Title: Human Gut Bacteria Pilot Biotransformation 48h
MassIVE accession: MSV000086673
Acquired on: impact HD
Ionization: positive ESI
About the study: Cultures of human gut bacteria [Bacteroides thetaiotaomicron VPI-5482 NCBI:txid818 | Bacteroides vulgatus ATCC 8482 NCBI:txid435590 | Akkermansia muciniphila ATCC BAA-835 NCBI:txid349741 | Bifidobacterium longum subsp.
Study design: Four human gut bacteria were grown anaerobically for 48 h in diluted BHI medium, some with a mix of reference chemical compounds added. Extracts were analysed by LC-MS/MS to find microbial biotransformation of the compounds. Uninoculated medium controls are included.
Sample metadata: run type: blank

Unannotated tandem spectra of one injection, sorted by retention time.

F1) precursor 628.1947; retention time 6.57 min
m=73.046 i=5 | m=91.056 i=6 | m=149.045 i=5 | m=167.054 i=9 | m=184.893 i=6 | m=223.063 i=58 | m=224.062 i=10 | m=225.044 i=20 | m=227.043 i=5 | m=267.002 i=5 | m=281.050 i=11 | m=285.011 i=38 | m=286.009 i=11 | m=287.006 i=6 | m=297.082 i=9 | m=299.062 i=45 | m=300.063 i=16 | m=301.060 i=8 | m=355.071 i=100 | m=356.073 i=37 | m=357.069 i=20 | m=359.029 i=18 | m=360.031 i=10 | m=361.027 i=6 | m=371.101 i=19 | m=372.103 i=5 | m=373.087 i=6 | m=374.080 i=7 | m=429.088 i=8 | m=430.090 i=4 | m=625.030 i=6

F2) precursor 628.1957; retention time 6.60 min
m=91.055 i=4 | m=107.968 i=7 | m=149.042 i=5 | m=150.044 i=4 | m=167.054 i=9 | m=184.885 i=4 | m=223.063 i=65 | m=224.063 i=13 | m=225.043 i=43 | m=226.043 i=12 | m=227.039 i=4 | m=266.998 i=6 | m=281.048 i=12 | m=282.046 i=6 | m=285.009 i=41 | m=286.009 i=13 | m=287.004 i=6 | m=297.085 i=6 | m=299.061 i=65 | m=300.064 i=16 | m=301.059 i=5 | m=303.017 i=7 | m=341.021 i=5 | m=355.071 i=100 | m=356.071 i=36 | m=357.067 i=16 | m=359.029 i=25 | m=360.031 i=12 | m=371.099 i=16 | m=372.103 i=13 | m=373.090 i=10 | m=429.094 i=4 | m=625.038 i=5

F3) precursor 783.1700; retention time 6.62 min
m=176.070 i=2 | m=181.082 i=2 | m=299.058 i=5 | m=300.058 i=2 | m=301.062 i=6 | m=355.069 i=5 | m=356.069 i=5 | m=357.067 i=5 | m=519.265 i=4 | m=523.467 i=2 | m=551.345 i=3 | m=607.392 i=3 | m=783.166 i=100

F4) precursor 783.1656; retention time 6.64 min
m=107.967 i=3 | m=124.086 i=4 | m=196.995 i=2 | m=224.077 i=3 | m=300.063 i=4 | m=355.067 i=4 | m=356.071 i=4 | m=357.072 i=4 | m=495.273 i=2 | m=523.472 i=2 | m=539.017 i=2 | m=607.385 i=5 | m=608.385 i=2 | m=663.456 i=2 | m=781.200 i=3 | m=783.167 i=100

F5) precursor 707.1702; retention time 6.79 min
m=73.045 i=1 | m=107.967 i=1 | m=167.053 i=1 | m=223.064 i=4 | m=224.064 i=2 | m=225.059 i=2 | m=226.044 i=1 | m=227.046 i=1 | m=281.048 i=1 | m=282.054 i=1 | m=285.006 i=2 | m=286.010 i=1 | m=287.008 i=2 | m=299.063 i=3 | m=300.061 i=3 | m=301.056 i=4 | m=311.148 i=1 | m=355.070 i=6 | m=356.069 i=6 | m=357.069 i=8 | m=358.067 i=3 | m=359.029 i=4 | m=360.030 i=4 | m=361.025 i=5 | m=362.025 i=2 | m=371.103 i=1 | m=373.094 i=2 | m=374.098 i=1 | m=375.081 i=1 | m=431.087 i=4 | m=432.086 i=1 | m=445.119 i=1 | m=446.125 i=1 | m=447.119 i=1 | m=663.457 i=1 | m=707.168 i=100

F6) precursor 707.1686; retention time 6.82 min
m=73.045 i=1 | m=149.043 i=1 | m=167.056 i=1 | m=184.889 i=1 | m=223.065 i=5 | m=224.065 i=3 | m=225.057 i=3 | m=226.039 i=1 | m=227.044 i=1 | m=282.047 i=1 | m=283.055 i=1 | m=285.012 i=2 | m=286.006 i=2 | m=287.006 i=3 | m=297.083 i=1 | m=299.063 i=4 | m=300.066 i=4 | m=301.059 i=4 | m=355.071 i=7 | m=356.069 i=4 | m=357.067 i=9 | m=358.068 i=3 | m=359.030 i=5 | m=359.071 i=1 | m=360.031 i=2 | m=361.027 i=4 | m=362.026 i=1 | m=371.101 i=2 | m=372.104 i=1 | m=373.099 i=3 | m=374.095 i=1 | m=429.086 i=2 | m=430.092 i=1 | m=431.091 i=3 | m=432.092 i=1 | m=707.170 i=100

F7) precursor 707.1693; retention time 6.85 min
m=73.046 i=1 | m=91.057 i=1 | m=149.045 i=1 | m=167.055 i=1 | m=223.063 i=4 | m=224.062 i=2 | m=225.060 i=3 | m=226.043 i=1 | m=227.041 i=2 | m=281.051 i=1 | m=283.051 i=1 | m=285.009 i=4 | m=286.011 i=2 | m=287.007 i=2 | m=297.084 i=1 | m=298.085 i=1 | m=299.063 i=6 | m=300.062 i=4 | m=301.060 i=4 | m=355.070 i=7 | m=356.070 i=6 | m=357.069 i=7 | m=358.069 i=3 | m=359.030 i=3 | m=360.029 i=3 | m=361.027 i=5 | m=362.028 i=1 | m=371.099 i=2 | m=372.107 i=1 | m=373.101 i=2 | m=374.092 i=1 | m=430.096 i=1 | m=431.087 i=2 | m=432.089 i=1 | m=447.115 i=1 | m=707.170 i=100

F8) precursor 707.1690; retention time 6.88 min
m=73.048 i=2 | m=91.057 i=1 | m=149.045 i=1 | m=167.056 i=2 | m=223.064 i=5 | m=224.064 i=3 | m=225.056 i=3 | m=226.042 i=2 | m=227.039 i=2 | m=285.011 i=5 | m=286.012 i=2 | m=287.007 i=2 | m=297.082 i=1 | m=299.062 i=8 | m=300.063 i=3 | m=301.059 i=5 | m=302.058 i=1 | m=303.022 i=1 | m=355.071 i=6 | m=356.071 i=8 | m=357.066 i=9 | m=358.069 i=3 | m=359.030 i=5 | m=360.030 i=4 | m=361.027 i=4 | m=362.028 i=2 | m=371.103 i=1 | m=372.104 i=2 | m=373.099 i=3 | m=374.104 i=1 | m=375.081 i=1 | m=429.091 i=2 | m=430.093 i=1 | m=431.093 i=2 | m=432.083 i=1 | m=707.169 i=100

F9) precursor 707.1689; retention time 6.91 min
m=107.966 i=1 | m=167.057 i=3 | m=169.053 i=2 | m=184.890 i=2 | m=223.060 i=7 | m=224.061 i=2 | m=225.044 i=3 | m=226.064 i=2 | m=281.056 i=2 | m=284.814 i=2 | m=285.010 i=5 | m=287.009 i=5 | m=299.059 i=5 | m=300.065 i=5 | m=301.059 i=6 | m=302.062 i=1 | m=343.013 i=2 | m=355.069 i=7 | m=356.071 i=7 | m=357.067 i=15 | m=358.065 i=3 | m=359.027 i=2 | m=359.066 i=1 | m=360.027 i=4 | m=361.026 i=5 | m=362.024 i=2 | m=371.103 i=2 | m=372.103 i=2 | m=373.105 i=2 | m=374.096 i=2 | m=375.076 i=2 | m=430.082 i=2 | m=431.088 i=4 | m=432.117 i=1 | m=447.108 i=1 | m=707.169 i=100

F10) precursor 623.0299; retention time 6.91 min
m=125.990 i=4 | m=289.942 i=5 | m=331.950 i=7 | m=351.958 i=6 | m=353.955 i=5 | m=393.969 i=14 | m=413.974 i=10 | m=415.972 i=10 | m=455.987 i=14 | m=457.980 i=5 | m=475.996 i=16 | m=477.988 i=37 | m=540.004 i=90 | m=541.012 i=8 | m=558.016 i=26 | m=623.030 i=100

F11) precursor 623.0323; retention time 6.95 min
m=289.943 i=5 | m=331.953 i=6 | m=351.960 i=6 | m=393.972 i=12 | m=413.975 i=10 | m=415.974 i=10 | m=455.987 i=17 | m=457.985 i=7 | m=475.993 i=21 | m=477.988 i=38 | m=478.989 i=4 | m=540.005 i=88 | m=541.008 i=7 | m=558.015 i=34 | m=559.013 i=4 | m=623.031 i=100

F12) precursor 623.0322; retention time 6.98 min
m=289.946 i=6 | m=331.952 i=9 | m=351.961 i=5 | m=353.955 i=5 | m=393.970 i=16 | m=413.978 i=12 | m=415.971 i=10 | m=455.987 i=14 | m=457.981 i=5 | m=475.993 i=21 | m=477.990 i=33 | m=540.005 i=89 | m=541.006 i=11 | m=558.015 i=31 | m=623.031 i=100

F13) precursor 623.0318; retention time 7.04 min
m=269.937 i=5 | m=289.944 i=4 | m=291.939 i=5 | m=331.953 i=9 | m=351.958 i=7 | m=353.956 i=7 | m=373.961 i=6 | m=393.969 i=18 | m=413.978 i=14 | m=415.974 i=15 | m=455.987 i=14 | m=457.989 i=4 | m=475.994 i=18 | m=477.990 i=33 | m=540.006 i=91 | m=541.010 i=10 | m=558.018 i=35 | m=559.016 i=4 | m=623.031 i=100

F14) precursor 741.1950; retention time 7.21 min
m=73.048 i=6 | m=147.064 i=9 | m=149.044 i=22 | m=150.047 i=4 | m=167.055 i=25 | m=168.058 i=5 | m=221.084 i=5 | m=225.042 i=23 | m=226.043 i=4 | m=239.095 i=32 | m=240.096 i=5 | m=281.051 i=14 | m=282.050 i=5 | m=285.008 i=8 | m=299.062 i=100 | m=300.061 i=23 | m=301.061 i=15 | m=302.062 i=5 | m=341.015 i=8 | m=344.975 i=12 | m=345.975 i=7 | m=346.976 i=5 | m=355.069 i=16 | m=356.072 i=6 | m=357.068 i=7 | m=359.030 i=44 | m=360.031 i=19 | m=361.028 i=11 | m=362.031 i=6 | m=415.037 i=18 | m=416.036 i=12 | m=417.038 i=6 | m=429.089 i=14 | m=495.267 i=4 | m=551.318 i=4 | m=607.395 i=4

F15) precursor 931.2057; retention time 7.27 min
m=93.070 i=3 | m=107.965 i=3 | m=176.064 i=4 | m=196.990 i=3 | m=225.038 i=3 | m=284.813 i=4 | m=299.063 i=4 | m=300.057 i=3 | m=355.072 i=9 | m=356.069 i=4 | m=357.067 i=7 | m=361.026 i=5 | m=587.545 i=4 | m=931.202 i=100

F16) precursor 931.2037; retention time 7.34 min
m=359.072 i=5 | m=369.784 i=8 | m=370.786 i=6 | m=372.101 i=5 | m=519.260 i=6 | m=551.250 i=5 | m=929.238 i=8 | m=931.204 i=100

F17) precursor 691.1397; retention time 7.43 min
m=107.967 i=4 | m=173.079 i=4 | m=176.063 i=8 | m=184.890 i=9 | m=196.995 i=8 | m=223.067 i=8 | m=284.811 i=5 | m=301.061 i=5 | m=323.143 i=6 | m=356.068 i=4 | m=357.079 i=6 | m=362.026 i=4 | m=446.725 i=5 | m=519.255 i=9 | m=687.447 i=23 | m=688.447 i=35 | m=689.458 i=6 | m=691.138 i=100

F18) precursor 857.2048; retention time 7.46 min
m=297.076 i=4 | m=300.062 i=4 | m=301.060 i=5 | m=355.066 i=8 | m=356.071 i=6 | m=357.067 i=9 | m=358.070 i=7 | m=359.030 i=8 | m=359.065 i=4 | m=361.023 i=6 | m=373.096 i=8 | m=686.436 i=4 | m=855.207 i=100 | m=857.208 i=68

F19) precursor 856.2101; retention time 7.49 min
m=107.964 i=3 | m=167.055 i=4 | m=223.064 i=7 | m=224.070 i=5 | m=225.045 i=3 | m=285.011 i=8 | m=286.014 i=2 | m=287.005 i=7 | m=288.005 i=3 | m=297.082 i=4 | m=299.061 i=12 | m=300.065 i=4 | m=301.064 i=7 | m=343.016 i=4 | m=355.069 i=22 | m=356.070 i=17 | m=357.069 i=23 | m=358.068 i=8 | m=359.027 i=9 | m=359.067 i=4 | m=360.034 i=7 | m=361.032 i=5 | m=362.020 i=2 | m=366.810 i=2 | m=371.102 i=8 | m=372.102 i=8 | m=373.103 i=9 | m=374.100 i=7 | m=375.092 i=4 | m=430.085 i=3 | m=431.087 i=6 | m=432.087 i=6 | m=446.124 i=4 | m=447.113 i=3 | m=685.431 i=4 | m=856.207 i=100

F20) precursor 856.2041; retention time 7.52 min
m=91.059 i=3 | m=167.054 i=3 | m=223.062 i=8 | m=224.064 i=7 | m=225.052 i=8 | m=285.009 i=6 | m=286.008 i=3 | m=287.003 i=4 | m=299.063 i=11 | m=300.063 i=10 | m=301.057 i=11 | m=302.060 i=3 | m=355.070 i=20 | m=356.071 i=19 | m=357.068 i=19 | m=358.068 i=7 | m=359.030 i=10 | m=360.029 i=10 | m=360.067 i=3 | m=361.026 i=13 | m=362.031 i=3 | m=371.101 i=7 | m=372.105 i=7 | m=373.097 i=9 | m=374.102 i=6 | m=375.097 i=2 | m=429.091 i=3 | m=430.089 i=4 | m=431.084 i=7 | m=432.089 i=8 | m=445.116 i=3 | m=446.120 i=3 | m=447.124 i=4 | m=449.098 i=2 | m=685.435 i=4 | m=856.207 i=100

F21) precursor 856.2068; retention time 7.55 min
m=73.048 i=3 | m=149.044 i=3 | m=167.054 i=3 | m=168.055 i=2 | m=223.063 i=10 | m=224.065 i=4 | m=225.058 i=3 | m=285.009 i=4 | m=297.082 i=2 | m=299.063 i=11 | m=300.060 i=7 | m=301.059 i=9 | m=302.063 i=3 | m=355.070 i=19 | m=356.070 i=16 | m=357.069 i=20 | m=358.066 i=11 | m=359.029 i=8 | m=359.069 i=3 | m=360.029 i=6 | m=361.028 i=6 | m=362.028 i=3 | m=371.104 i=6 | m=372.100 i=6 | m=373.099 i=9 | m=374.091 i=4 | m=375.091 i=2 | m=429.086 i=4 | m=430.090 i=5 | m=431.087 i=7 | m=432.086 i=4 | m=445.123 i=2 | m=446.125 i=2 | m=447.119 i=4 | m=685.441 i=3 | m=856.208 i=100

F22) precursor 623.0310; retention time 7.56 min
m=107.967 i=11 | m=125.989 i=6 | m=184.888 i=9 | m=204.976 i=6 | m=209.076 i=6 | m=245.932 i=6 | m=287.950 i=5 | m=291.943 i=6 | m=331.956 i=14 | m=333.949 i=8 | m=351.962 i=9 | m=352.947 i=5 | m=353.954 i=14 | m=373.966 i=7 | m=391.975 i=9 | m=393.969 i=17 | m=394.973 i=7 | m=413.977 i=10 | m=415.971 i=16 | m=455.989 i=16 | m=475.991 i=22 | m=477.990 i=32 | m=478.990 i=7 | m=540.004 i=99 | m=541.017 i=11 | m=558.015 i=36 | m=559.020 i=6 | m=621.424 i=5 | m=623.032 i=100

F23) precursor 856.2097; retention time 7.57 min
m=167.057 i=2 | m=223.063 i=13 | m=224.064 i=4 | m=225.060 i=4 | m=226.044 i=2 | m=239.092 i=2 | m=283.049 i=2 | m=285.009 i=6 | m=286.012 i=4 | m=287.004 i=4 | m=297.082 i=3 | m=299.063 i=12 | m=300.063 i=7 | m=301.060 i=8 | m=302.061 i=3 | m=303.021 i=2 | m=355.070 i=20 | m=356.071 i=19 | m=357.068 i=24 | m=358.070 i=10 | m=359.029 i=11 | m=360.029 i=7 | m=361.027 i=10 | m=362.029 i=5 | m=363.025 i=2 | m=371.102 i=6 | m=372.104 i=8 | m=373.100 i=11 | m=374.101 i=6 | m=375.084 i=2 | m=429.088 i=3 | m=430.090 i=4 | m=431.085 i=6 | m=432.088 i=4 | m=446.123 i=2 | m=856.208 i=100

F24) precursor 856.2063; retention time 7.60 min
m=73.048 i=4 | m=223.061 i=6 | m=224.067 i=3 | m=225.055 i=4 | m=226.063 i=2 | m=239.095 i=3 | m=281.049 i=3 | m=285.010 i=8 | m=287.014 i=4 | m=297.085 i=2 | m=299.060 i=9 | m=300.062 i=7 | m=301.061 i=4 | m=302.062 i=3 | m=355.069 i=16 | m=356.070 i=15 | m=357.070 i=18 | m=358.070 i=6 | m=359.031 i=8 | m=360.027 i=7 | m=361.027 i=9 | m=362.028 i=3 | m=371.102 i=8 | m=372.104 i=4 | m=373.098 i=7 | m=374.099 i=2 | m=375.088 i=4 | m=417.043 i=2 | m=429.089 i=5 | m=430.087 i=4 | m=431.088 i=4 | m=432.087 i=3 | m=446.118 i=2 | m=447.122 i=2 | m=448.123 i=3 | m=856.209 i=100

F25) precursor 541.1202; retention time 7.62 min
m=107.965 i=7 | m=123.040 i=5 | m=168.054 i=3 | m=176.068 i=3 | m=186.999 i=3 | m=299.059 i=3 | m=300.060 i=6 | m=301.054 i=5 | m=346.972 i=3 | m=539.268 i=3 | m=539.335 i=3 | m=541.120 i=100

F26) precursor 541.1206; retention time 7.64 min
m=104.994 i=2 | m=107.967 i=3 | m=123.039 i=3 | m=167.054 i=4 | m=176.067 i=6 | m=184.887 i=6 | m=193.088 i=3 | m=223.074 i=3 | m=235.129 i=4 | m=237.114 i=2 | m=277.109 i=2 | m=283.114 i=3 | m=283.282 i=3 | m=284.816 i=4 | m=293.137 i=2 | m=300.064 i=7 | m=302.063 i=6 | m=417.027 i=4 | m=497.275 i=4 | m=498.295 i=3 | m=539.287 i=4 | m=539.465 i=2 | m=541.119 i=100

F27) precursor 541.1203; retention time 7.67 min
m=104.991 i=2 | m=107.965 i=2 | m=123.043 i=2 | m=128.889 i=1 | m=169.057 i=2 | m=176.064 i=1 | m=187.002 i=2 | m=196.992 i=3 | m=197.078 i=2 | m=295.152 i=2 | m=299.064 i=3 | m=300.060 i=2 | m=301.060 i=4 | m=333.102 i=1 | m=346.978 i=4 | m=357.148 i=1 | m=416.037 i=1 | m=498.284 i=2 | m=541.121 i=100

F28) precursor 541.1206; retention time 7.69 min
m=104.992 i=2 | m=107.966 i=2 | m=149.047 i=1 | m=167.057 i=3 | m=184.888 i=2 | m=225.044 i=1 | m=237.107 i=2 | m=239.100 i=1 | m=282.276 i=1 | m=283.291 i=1 | m=299.064 i=3 | m=300.062 i=5 | m=301.064 i=7 | m=302.069 i=2 | m=346.970 i=2 | m=359.175 i=1 | m=361.024 i=1 | m=417.037 i=2 | m=539.251 i=1 | m=539.287 i=3 | m=539.356 i=1 | m=541.120 i=100

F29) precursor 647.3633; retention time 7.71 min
m=184.888 i=2 | m=195.094 i=1 | m=196.994 i=3 | m=235.132 i=2 | m=588.545 i=1 | m=608.426 i=5 | m=645.493 i=2 | m=645.547 i=2 | m=647.364 i=100

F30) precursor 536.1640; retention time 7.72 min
m=91.058 i=4 | m=107.966 i=4 | m=132.991 i=5 | m=147.066 i=5 | m=149.044 i=24 | m=167.055 i=36 | m=168.055 i=9 | m=176.065 i=7 | m=181.087 i=4 | m=210.050 i=4 | m=223.065 i=5 | m=225.042 i=5 | m=239.095 i=17 | m=281.049 i=15 | m=282.280 i=12 | m=283.043 i=5 | m=283.282 i=4 | m=299.061 i=100 | m=300.060 i=12 | m=301.060 i=14 | m=344.977 i=25 | m=345.976 i=6 | m=346.975 i=5 | m=359.031 i=19 | m=360.024 i=8 | m=415.037 i=25 | m=416.039 i=11 | m=417.034 i=9 | m=533.346 i=5

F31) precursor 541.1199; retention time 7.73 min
m=107.967 i=5 | m=123.040 i=2 | m=149.043 i=2 | m=151.033 i=2 | m=163.072 i=1 | m=167.055 i=3 | m=176.066 i=2 | m=181.084 i=1 | m=184.894 i=1 | m=196.994 i=1 | m=209.080 i=1 | m=231.064 i=1 | m=236.101 i=1 | m=241.092 i=1 | m=251.125 i=1 | m=259.095 i=1 | m=282.055 i=1 | m=283.050 i=1 | m=283.285 i=2 | m=299.065 i=5 | m=300.060 i=2 | m=301.060 i=7 | m=302.062 i=2 | m=346.971 i=2 | m=361.022 i=1 | m=417.037 i=2 | m=418.039 i=1 | m=539.461 i=1 | m=541.120 i=100

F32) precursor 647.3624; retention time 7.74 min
m=107.966 i=4 | m=137.060 i=3 | m=155.069 i=3 | m=176.063 i=2 | m=184.883 i=4 | m=211.094 i=3 | m=559.513 i=6 | m=608.430 i=7 | m=644.555 i=2 | m=644.600 i=3 | m=647.365 i=100

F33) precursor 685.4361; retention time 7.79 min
m=647.355 i=1 | m=685.435 i=100

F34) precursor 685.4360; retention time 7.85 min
m=685.290 i=1 | m=685.435 i=100

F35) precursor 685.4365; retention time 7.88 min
m=685.436 i=100

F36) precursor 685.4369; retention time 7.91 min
m=685.437 i=100

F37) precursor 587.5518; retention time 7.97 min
m=107.968 i=5 | m=162.049 i=4 | m=209.075 i=5 | m=237.114 i=3 | m=267.114 i=4 | m=285.132 i=4 | m=318.923 i=3 | m=321.124 i=3 | m=327.146 i=3 | m=356.925 i=3 | m=529.483 i=3 | m=547.902 i=6 | m=566.910 i=4 | m=579.929 i=4 | m=581.919 i=3 | m=585.448 i=11 | m=585.488 i=7 | m=587.548 i=100

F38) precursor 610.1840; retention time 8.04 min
m=73.047 i=14 | m=91.057 i=5 | m=147.066 i=8 | m=149.044 i=16 | m=167.055 i=35 | m=168.057 i=9 | m=176.066 i=5 | m=221.084 i=16 | m=225.045 i=4 | m=239.095 i=64 | m=240.097 i=13 | m=241.094 i=8 | m=266.997 i=8 | m=281.051 i=18 | m=282.053 i=4 | m=285.009 i=43 | m=286.010 i=16 | m=287.007 i=7 | m=299.061 i=57 | m=300.063 i=12 | m=301.062 i=8 | m=303.021 i=7 | m=304.020 i=5 | m=344.975 i=6 | m=355.070 i=100 | m=356.072 i=45 | m=357.071 i=22 | m=358.063 i=5 | m=373.081 i=8 | m=400.983 i=8 | m=415.037 i=9 | m=417.033 i=4 | m=418.997 i=24 | m=419.996 i=7 | m=420.995 i=7 | m=608.421 i=16

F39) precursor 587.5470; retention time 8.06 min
m=176.064 i=11 | m=223.092 i=4 | m=271.111 i=4 | m=310.168 i=4 | m=311.146 i=5 | m=318.917 i=10 | m=519.260 i=5 | m=561.920 i=4 | m=566.913 i=4 | m=579.919 i=10 | m=580.928 i=6 | m=585.443 i=10 | m=585.534 i=7 | m=587.551 i=100

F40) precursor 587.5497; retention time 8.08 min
m=104.992 i=5 | m=107.966 i=4 | m=123.040 i=5 | m=415.198 i=4 | m=519.267 i=7 | m=529.890 i=4 | m=565.914 i=4 | m=579.935 i=12 | m=585.248 i=3 | m=585.448 i=19 | m=587.548 i=100
